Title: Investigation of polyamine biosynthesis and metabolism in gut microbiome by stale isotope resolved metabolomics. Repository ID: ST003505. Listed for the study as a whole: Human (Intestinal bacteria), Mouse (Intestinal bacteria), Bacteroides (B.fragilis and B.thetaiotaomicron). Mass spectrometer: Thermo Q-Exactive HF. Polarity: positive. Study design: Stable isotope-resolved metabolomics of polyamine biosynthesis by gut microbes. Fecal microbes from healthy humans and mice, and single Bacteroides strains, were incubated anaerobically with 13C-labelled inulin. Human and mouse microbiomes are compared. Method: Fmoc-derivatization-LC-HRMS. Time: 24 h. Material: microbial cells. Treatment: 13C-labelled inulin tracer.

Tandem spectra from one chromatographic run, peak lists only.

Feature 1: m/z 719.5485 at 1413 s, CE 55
64.022 / 84; 204.136 / 87; 315.119 / 89; 343.678 / 94; 397.794 / 100
447.500 / 90

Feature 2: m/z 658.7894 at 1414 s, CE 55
73.096 / 100; 78.325 / 85

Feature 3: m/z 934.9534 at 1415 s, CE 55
88.124 / 76; 104.097 / 83; 127.141 / 78; 140.939 / 95; 188.094 / 88
199.189 / 79; 371.866 / 95; 401.877 / 86; 427.954 / 100

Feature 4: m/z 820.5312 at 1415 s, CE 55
88.055 / 77; 182.825 / 76; 198.996 / 85; 248.753 / 86; 467.767 / 94
548.164 / 100

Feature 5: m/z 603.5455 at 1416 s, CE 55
58.104 / 90; 58.203 / 75; 71.461 / 75; 125.443 / 72; 220.158 / 81
243.576 / 100; 392.122 / 80

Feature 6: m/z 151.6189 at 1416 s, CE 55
57.386 / 100; 63.708 / 94; 68.117 / 95

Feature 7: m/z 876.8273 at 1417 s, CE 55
70.928 / 70; 112.951 / 87; 184.178 / 83; 638.206 / 100

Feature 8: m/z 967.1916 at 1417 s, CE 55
149.107 / 79; 183.034 / 83; 229.081 / 77; 248.230 / 100; 426.419 / 81
572.692 / 99; 665.524 / 88

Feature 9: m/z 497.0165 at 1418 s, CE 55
71.150 / 85; 79.280 / 99; 118.709 / 100; 199.068 / 94; 216.656 / 95
239.408 / 96; 276.354 / 95

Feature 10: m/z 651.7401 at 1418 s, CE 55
113.871 / 73; 352.828 / 69; 372.343 / 87; 545.152 / 100

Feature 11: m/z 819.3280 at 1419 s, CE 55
61.899 / 74; 113.111 / 82; 124.056 / 77; 196.015 / 89; 236.925 / 100
352.201 / 79; 469.329 / 94

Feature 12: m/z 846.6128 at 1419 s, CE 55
177.157 / 89; 326.293 / 94; 351.281 / 98; 411.911 / 100; 580.471 / 93
